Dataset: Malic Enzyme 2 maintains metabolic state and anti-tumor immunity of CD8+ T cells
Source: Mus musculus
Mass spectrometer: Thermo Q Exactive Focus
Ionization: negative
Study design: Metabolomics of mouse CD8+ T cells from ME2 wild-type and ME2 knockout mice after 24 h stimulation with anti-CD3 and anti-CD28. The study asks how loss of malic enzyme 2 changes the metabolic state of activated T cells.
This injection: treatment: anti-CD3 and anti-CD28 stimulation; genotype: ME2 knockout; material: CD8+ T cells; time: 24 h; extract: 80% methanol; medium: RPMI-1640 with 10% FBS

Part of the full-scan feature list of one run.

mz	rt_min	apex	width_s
96.978	1.66	2.7e5	29
180.926	1.70	1.8e5	21
121.030	1.73	5.6e5	6
265.904	1.73	1.4e5	76
198.966	1.75	1.4e5	9
106.041	1.80	3.8e5	6
126.905	1.80	3.3e5	15
73.030	1.81	8.6e5	36
207.945	1.86	2.1e5	40
119.947	1.87	3.2e5	46
154.948	1.90	4.1e5	13
241.051	1.90	1.9e5	11
666.061	1.93	5.4e5	7
198.966	1.93	1.4e5	39
73.030	1.96	8.9e5	10
180.992	1.96	2.7e5	14
180.926	1.96	1.7e5	11
120.021	1.96	1.3e5	68
134.973	1.98	5.8e5	5
489.279	1.98	5.0e5	9
141.924	1.98	3.1e5	5
112.986	2.00	8.7e5	5
90.010	2.01	1.9e5	10
218.977	2.01	1.5e5	18
473.284	2.03	1.4e6	7
121.030	2.03	6.8e5	28
98.949	2.03	3.4e5	8
321.211	2.03	2.1e5	5
337.206	2.04	4.3e5	6
371.113	2.04	2.2e5	10
390.119	2.04	1.7e5	9
465.305	2.04	1.7e5	6
350.126	2.06	1.7e6	7
266.148	2.06	9.3e5	5
305.141	2.06	7.5e5	6
553.286	2.06	7.3e5	5
116.929	2.06	5.1e5	59
485.284	2.06	3.8e5	7
323.107	2.06	3.6e5	9
347.152	2.06	2.6e5	8
353.216	2.06	2.5e5	5
96.960	2.06	2.4e5	6
279.164	2.06	2.1e5	6
319.159	2.06	2.0e5	9
411.106	2.06	1.9e5	9
531.304	2.06	1.8e5	5
627.338	2.06	1.6e5	5
96.959	2.06	1.6e5	6
366.100	2.06	1.5e5	6
79.957	2.06	1.4e5	6
76.970	2.07	1.7e6	10
309.175	2.07	7.9e5	6
187.007	2.07	7.8e5	3
353.201	2.07	5.7e5	6
114.936	2.07	5.1e5	43
381.232	2.07	3.5e5	7
349.131	2.07	1.8e5	9
613.323	2.07	1.5e5	5
424.179	2.07	1.4e5	6
419.068	2.09	4.3e5	6
179.989	2.09	3.3e5	45
410.163	2.09	2.9e5	8
417.211	2.09	2.4e5	7
425.259	2.09	2.2e5	6
407.188	2.09	1.6e5	6
172.992	2.10	4.7e5	6
397.227	2.10	3.4e5	7
279.922	2.10	2.7e5	10
351.162	2.10	2.7e5	6
183.012	2.10	2.5e5	6
337.185	2.10	2.0e5	7
365.178	2.10	1.9e5	6
599.307	2.10	1.5e5	4
383.144	2.10	1.5e5	4
409.167	2.10	1.5e5	6
396.147	2.12	3.3e5	7
393.173	2.12	1.4e5	6
167.837	2.13	2.4e5	7
169.834	2.13	2.4e5	7
309.153	2.13	2.3e5	6
441.254	2.13	1.8e5	6
183.005	2.13	1.3e5	8
106.041	2.15	2.2e6	5
83.025	2.15	9.7e5	22
146.909	2.15	5.2e5	8
109.041	2.15	2.2e5	9
91.030	2.15	1.8e5	12
194.856	2.15	1.6e5	6
132.057	2.15	1.6e5	10
158.871	2.15	1.4e5	6
76.970	2.16	1.8e6	5
73.030	2.16	1.0e6	14
179.038	2.16	2.1e5	23
281.143	2.16	1.3e5	6
867.519	2.16	1.3e5	6
841.504	2.18	1.6e5	7
123.902	2.20	2.9e5	17
817.504	2.20	2.0e5	10
843.520	2.20	1.4e5	9
819.520	2.20	1.3e5	5
132.868	2.21	2.3e5	28
213.964	2.21	1.7e5	6
236.096	2.21	1.5e5	6
793.503	2.21	1.5e5	7
193.911	2.23	2.8e5	11
194.940	2.23	2.8e5	39
226.801	2.23	1.5e5	9
215.838	2.24	4.7e5	7
224.804	2.24	2.3e5	11
217.836	2.24	2.3e5	9
76.970	2.26	1.6e6	6
112.986	2.26	1.3e6	18
353.050	2.26	3.5e5	10
218.977	2.27	1.6e5	16
118.904	2.29	1.3e6	5
116.907	2.29	1.3e6	5
134.973	2.29	5.9e5	30
120.901	2.29	4.3e5	6
162.894	2.29	3.1e5	6
160.897	2.29	3.0e5	6
104.026	2.30	2.4e5	7
393.042	2.30	1.6e5	5
118.904	2.35	7.3e5	4
915.600	2.35	1.5e5	6
337.170	2.35	1.4e5	6
269.132	2.35	1.3e5	5
207.012	2.36	6.0e5	5
249.033	2.36	4.0e5	5
564.345	2.38	5.0e5	6
387.328	2.38	2.4e5	5
580.340	2.38	2.3e5	5
255.237	2.38	1.5e5	7
367.359	2.39	2.2e5	5
107.025	2.39	1.9e5	5
695.313	2.41	1.8e6	7
359.296	2.41	1.5e6	5
433.264	2.41	1.3e6	6
423.328	2.41	1.1e6	6
255.114	2.41	4.9e5	5
554.338	2.41	3.8e5	5
483.170	2.41	2.9e5	5
337.312	2.41	2.8e5	6
407.296	2.41	2.7e5	6
357.281	2.41	2.5e5	4
339.328	2.41	2.5e5	5
271.228	2.41	2.4e5	5
697.292	2.41	1.9e5	5
769.504	2.41	1.6e5	5
435.260	2.41	1.4e5	5
116.935	2.42	2.2e6	5
146.966	2.42	1.7e6	5
311.296	2.42	8.8e5	5
333.280	2.42	8.0e5	5
333.092	2.42	4.9e5	5
82.954	2.42	3.4e5	7
445.370	2.42	2.2e5	6
335.296	2.42	2.2e5	5
407.248	2.42	1.7e5	6
307.078	2.42	1.3e5	34
309.280	2.44	1.1e6	5
277.145	2.44	6.8e5	5
339.234	2.44	5.4e5	6
137.025	2.44	4.9e5	5
144.046	2.44	2.2e5	46
279.922	2.44	2.2e5	8
329.249	2.45	1.9e6	5
482.176	2.45	2.9e5	4
655.423	2.45	2.2e5	5
297.280	2.45	2.2e5	5
305.249	2.47	1.9e6	5
307.265	2.47	1.5e6	5
365.268	2.47	8.6e5	5
393.251	2.47	5.0e5	5
295.265	2.47	3.1e5	5
347.260	2.47	3.0e5	5
379.253	2.47	2.7e5	6
233.191	2.47	2.6e5	6
70.816	2.47	2.2e5	4
443.248	2.47	1.7e5	5
301.218	2.47	1.5e5	10
116.935	2.48	1.8e6	9
343.171	2.48	1.7e6	5
73.030	2.48	1.1e6	27
233.155	2.48	1.0e6	6
373.046	2.48	1.0e6	5
215.052	2.48	7.9e5	18
767.548	2.48	5.7e5	5
390.241	2.48	5.2e5	5
323.257	2.48	4.4e5	5
250.145	2.48	4.0e5	46
91.022	2.48	3.9e5	4
596.335	2.48	3.7e5	18
371.067	2.48	3.4e5	8
270.208	2.48	3.3e5	6
519.407	2.48	2.8e5	5
299.044	2.48	2.4e5	7
265.157	2.48	2.4e5	20
363.252	2.48	2.3e5	4
336.328	2.48	2.1e5	13
274.125	2.48	2.0e5	10
291.197	2.48	2.0e5	9
375.043	2.48	1.9e5	4
489.278	2.48	1.9e5	15
435.349	2.48	1.7e5	6
247.171	2.48	1.7e5	9
567.258	2.48	1.6e5	4
397.333	2.48	1.6e5	4
368.242	2.48	1.5e5	4
269.249	2.50	1.9e6	5
297.048	2.50	1.7e6	5
273.128	2.50	1.6e6	11
335.187	2.50	1.1e6	6
106.041	2.50	9.9e5	5
313.079	2.50	9.8e5	6
483.276	2.50	6.7e5	6
267.233	2.50	5.6e5	5
221.155	2.50	5.0e5	5
194.083	2.50	5.0e5	6
519.253	2.50	4.8e5	5
529.282	2.50	4.8e5	5
396.349	2.50	4.4e5	6
249.150	2.50	4.3e5	5
473.283	2.50	4.3e5	8
298.047	2.50	2.9e5	7
225.150	2.50	2.6e5	5
277.167	2.50	1.8e5	5
127.077	2.50	1.8e5	5
315.076	2.50	1.3e5	6
337.237	2.52	1.9e6	5
739.517	2.52	1.5e6	4
295.226	2.52	7.4e5	5
393.114	2.52	6.6e5	6
277.218	2.52	4.6e5	5
167.144	2.52	4.1e5	5
345.187	2.52	3.1e5	5
967.559	2.52	2.4e5	5
339.216	2.52	1.7e5	4
314.078	2.52	1.6e5	5
129.092	2.52	1.3e5	8
434.267	2.53	1.5e6	5
171.103	2.53	1.3e6	5
187.098	2.53	7.5e5	5
630.486	2.53	7.1e5	4
351.222	2.53	6.3e5	4
265.152	2.53	5.8e5	6
303.103	2.53	4.1e5	5
301.167	2.53	4.1e5	5
420.252	2.53	2.5e5	5
374.045	2.53	2.2e5	6
443.199	2.53	2.1e5	4
169.834	2.53	1.9e5	8
205.164	2.53	1.9e5	13
266.120	2.53	1.6e5	8
154.064	2.53	1.5e5	5
299.260	2.53	1.5e5	7
241.218	2.55	2.1e6	5
437.241	2.55	6.1e5	6
417.323	2.55	6.1e5	5
177.017	2.55	6.1e5	4
91.022	2.55	5.8e5	5
273.629	2.55	4.2e5	13
340.211	2.55	1.8e5	9
157.087	2.55	1.5e5	15
289.087	2.56	7.2e5	7
241.039	2.56	5.3e5	7
299.027	2.56	3.9e5	8
317.829	2.56	3.5e5	5
435.104	2.56	3.1e5	8
243.054	2.56	2.5e5	5
235.171	2.56	1.7e5	5
148.970	2.56	1.6e5	12
215.005	2.56	1.4e5	62
389.292	2.58	9.0e5	5
401.899	2.58	6.0e5	7
316.922	2.58	4.3e5	5
239.052	2.58	4.1e5	5
605.060	2.58	1.8e5	6
321.063	2.58	1.8e5	4
161.914	2.58	1.7e5	5
261.042	2.58	1.4e5	4
277.181	2.58	1.3e5	13
91.030	2.59	7.6e5	7
231.944	2.59	6.7e5	22
486.877	2.59	3.2e5	7
520.082	2.59	2.3e5	5
502.851	2.59	2.1e5	5
417.874	2.59	2.1e5	17
410.163	2.59	2.0e5	13
377.224	2.59	1.8e5	5
155.027	2.59	1.7e5	7
121.041	2.59	1.6e5	5
256.064	2.61	3.6e5	5
259.112	2.61	2.6e5	10
290.091	2.61	2.1e5	7
396.147	2.61	2.0e5	12
337.908	2.61	1.9e5	18
459.203	2.61	1.7e5	5
221.049	2.61	1.5e5	5
145.051	2.61	1.3e5	8
222.983	2.61	1.3e5	24
482.296	2.62	7.5e5	5
297.244	2.62	7.0e5	21
279.124	2.62	4.4e5	6
126.996	2.62	2.7e5	6
413.198	2.62	2.6e5	6
513.135	2.62	2.6e5	7
669.439	2.62	2.4e5	5
255.067	2.62	1.6e5	5
225.186	2.62	1.5e5	26
197.061	2.64	1.7e6	6
156.964	2.64	9.4e5	25
121.030	2.64	7.1e5	23
175.116	2.64	6.1e5	5
213.186	2.64	4.1e5	5
235.138	2.64	2.4e5	5
505.391	2.64	2.4e5	5
93.035	2.64	1.7e5	8
265.158	2.64	1.5e5	5
119.947	2.65	3.5e5	46
277.018	2.65	2.2e5	5
429.081	2.65	2.1e5	6
225.056	2.65	1.9e5	5
162.983	2.67	3.4e5	118
187.007	2.67	2.9e5	5
255.177	2.67	1.9e5	11
293.176	2.68	8.3e5	5
209.949	2.68	3.7e5	21
151.040	2.68	2.3e5	6
236.106	2.68	2.3e5	5
283.256	2.68	2.2e5	4
118.904	2.70	5.9e5	38
362.173	2.70	4.7e5	5
149.010	2.70	2.6e5	26
283.275	2.70	1.9e5	19
270.026	2.70	1.8e5	17
146.961	2.70	1.4e5	5
129.056	2.71	2.0e6	6
165.041	2.71	9.4e5	6
317.082	2.71	7.1e5	6
269.213	2.71	4.9e5	17
299.260	2.71	4.2e5	16
179.038	2.71	2.7e5	38
312.255	2.71	2.0e5	5
437.104	2.71	1.9e5	7
482.177	2.71	1.6e5	22
221.082	2.73	5.7e5	14
218.048	2.73	3.4e5	6
185.155	2.73	3.1e5	23
283.269	2.74	3.1e5	19
144.046	2.74	3.0e5	34
121.030	2.76	1.5e6	5
438.027	2.76	8.5e5	12
375.032	2.76	6.5e5	13
135.045	2.76	4.3e5	5
314.026	2.76	2.4e5	12
177.092	2.76	2.1e5	21
298.247	2.76	1.5e5	16
292.923	2.76	1.4e5	24
255.227	2.77	6.3e5	10
106.041	2.77	5.5e5	6
91.022	2.77	2.9e5	9
523.005	2.77	2.3e5	11
187.007	2.77	2.3e5	7
252.931	2.77	2.1e5	28
153.992	2.77	1.9e5	70
101.981	2.77	1.7e5	33
146.025	2.77	1.3e5	27
171.139	2.79	1.3e6	21
239.068	2.79	3.1e5	11
146.961	2.79	1.6e5	5
213.056	2.80	1.4e6	6
365.119	2.80	1.5e5	13
433.333	2.82	4.8e5	9
279.922	2.85	2.8e5	34
256.192	2.85	1.4e5	5
255.226	2.87	3.0e5	10
559.306	2.87	1.7e5	4
241.181	2.87	1.4e5	8
80.917	2.90	8.7e5	5
271.228	2.90	6.8e5	9
333.078	2.90	6.4e5	6
141.924	2.90	5.2e5	234
239.068	2.90	2.9e5	14
187.007	2.90	2.0e5	8
531.274	2.90	1.7e5	5
376.035	2.90	1.5e5	14
261.042	2.90	1.4e5	17
223.075	2.90	1.3e5	13
99.926	2.91	2.7e5	63
165.895	2.91	2.4e5	7
209.155	2.91	2.0e5	15
130.059	2.91	2.0e5	16
509.290	2.91	1.8e5	6
82.030	2.91	1.6e5	29
284.224	2.91	1.3e5	13
78.919	2.93	8.9e5	10
109.041	2.93	3.5e5	25
171.060	2.93	2.8e5	5
163.897	2.93	2.5e5	7
239.052	2.93	2.4e5	16
